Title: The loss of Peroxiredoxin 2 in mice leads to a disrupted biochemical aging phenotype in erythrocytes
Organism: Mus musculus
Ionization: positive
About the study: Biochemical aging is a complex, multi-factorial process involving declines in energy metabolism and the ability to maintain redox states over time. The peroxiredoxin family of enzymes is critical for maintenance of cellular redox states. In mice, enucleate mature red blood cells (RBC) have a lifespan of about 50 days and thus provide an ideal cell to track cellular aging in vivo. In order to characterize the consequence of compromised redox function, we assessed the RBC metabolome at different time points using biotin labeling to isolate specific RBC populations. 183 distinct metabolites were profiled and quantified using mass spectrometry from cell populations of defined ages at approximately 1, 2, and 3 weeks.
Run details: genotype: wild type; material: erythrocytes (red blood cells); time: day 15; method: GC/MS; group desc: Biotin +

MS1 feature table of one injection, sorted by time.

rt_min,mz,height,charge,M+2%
7.70,76.1,9.0e4,-,-
7.70,145.7,6.5e4,-,-
7.72,206.0,7.1e4,-,-
7.74,71.1,2.7e5,-,-
7.74,58.1,1.2e5,-,-
7.74,160.1,1.0e5,-,-
7.74,70.0,9.8e4,-,-
7.74,133.0,9.2e4,-,-
7.75,281.1,2.6e5,-,-
7.75,326.9,7.2e4,-,-
7.75,282.2,9.9e4,-,-
7.75,209.2,7.8e4,-,-
7.75,148.3,6.8e4,-,-
7.76,280.9,8.9e4,-,-
7.77,206.5,7.2e4,-,-
7.77,156.1,1.0e5,1,-
7.77,299.2,9.3e4,-,-
7.78,211.2,6.1e4,-,-
7.80,148.1,2.2e5,-,-
7.80,151.1,1.9e5,-,-
7.81,151.5,6.1e4,-,-
7.81,96.1,1.3e5,-,-
7.82,117.1,1.4e5,-,-
7.82,69.1,1.1e5,-,-
7.82,103.3,1.1e5,-,-
7.82,369.3,8.3e4,-,-
7.82,206.4,8.0e4,-,-
7.82,70.3,7.7e4,-,-
7.82,84.1,7.5e4,-,-
7.82,134.4,6.9e4,-,-
7.82,484.3,6.4e4,1,-
7.83,89.9,2.8e5,-,-
7.83,72.2,2.3e5,-,-
7.83,79.1,2.3e5,1,17
7.83,119.1,1.6e5,-,-
7.83,56.1,1.4e5,-,-
7.83,146.1,1.3e5,-,-
7.83,285.1,1.3e5,1,23
7.83,88.8,1.2e5,-,-
7.83,115.1,1.0e5,-,-
7.83,149.1,9.5e4,-,-
7.83,145.2,9.1e4,-,-
7.83,249.0,9.0e4,-,-
7.83,132.4,8.7e4,-,-
7.83,266.2,8.3e4,-,-
7.83,353.1,8.2e4,-,-
7.83,267.1,8.2e4,-,-
7.83,269.1,7.4e4,-,-
7.83,106.1,7.3e4,-,-
7.83,71.5,6.9e4,-,-
7.83,131.2,6.2e4,-,-
7.83,120.2,6.1e4,-,-
7.83,55.1,2.3e5,-,-
7.83,104.2,1.7e5,-,-
7.83,308.1,1.5e5,-,-
7.83,168.1,1.3e5,-,-
7.83,221.1,1.3e5,-,-
7.83,265.1,1.2e5,1,-
7.83,51.2,6.7e4,-,-
7.83,76.1,1.4e5,-,-
7.83,189.6,1.3e5,-,-
7.86,170.1,2.4e5,1,8
7.86,170.3,1.6e5,1,12
7.86,169.4,9.3e4,-,-
7.87,131.4,8.5e4,-,-
7.88,233.2,1.7e5,1,12
7.88,148.1,1.6e5,-,-
7.88,191.1,1.6e5,-,-
7.88,245.1,1.1e5,-,-
7.88,221.1,1.0e5,-,-
7.88,190.1,1.0e5,-,-
7.88,175.1,8.2e4,-,-
7.88,307.2,6.2e4,-,-
7.88,133.1,1.4e5,-,-
7.88,189.3,1.1e5,-,-
7.88,55.1,8.2e4,-,-
7.88,149.2,7.4e4,-,-
7.88,71.2,6.8e4,-,-
7.88,131.1,6.8e4,-,-
7.88,176.9,6.6e4,-,-
7.88,71.9,1.1e5,-,-
7.89,221.3,8.2e4,-,-
7.89,192.1,6.6e4,-,-
7.92,170.1,6.8e4,-,-
7.92,74.6,1.1e5,-,-
7.93,133.1,7.1e4,-,-
7.94,188.2,1.1e5,-,-
7.94,205.9,8.2e4,-,-
7.96,208.2,1.0e5,-,-
7.96,192.3,6.8e4,-,-
7.96,69.2,7.4e4,-,-
7.96,146.2,6.8e4,-,-
7.97,159.1,7.7e4,-,-
7.97,120.0,6.8e4,-,-
7.98,190.2,6.2e4,-,-
8.01,131.2,6.4e4,-,-
8.01,96.0,6.1e4,-,-
8.02,191.1,8.7e4,-,-
8.03,72.5,1.5e5,-,-
8.04,190.9,6.2e4,-,-
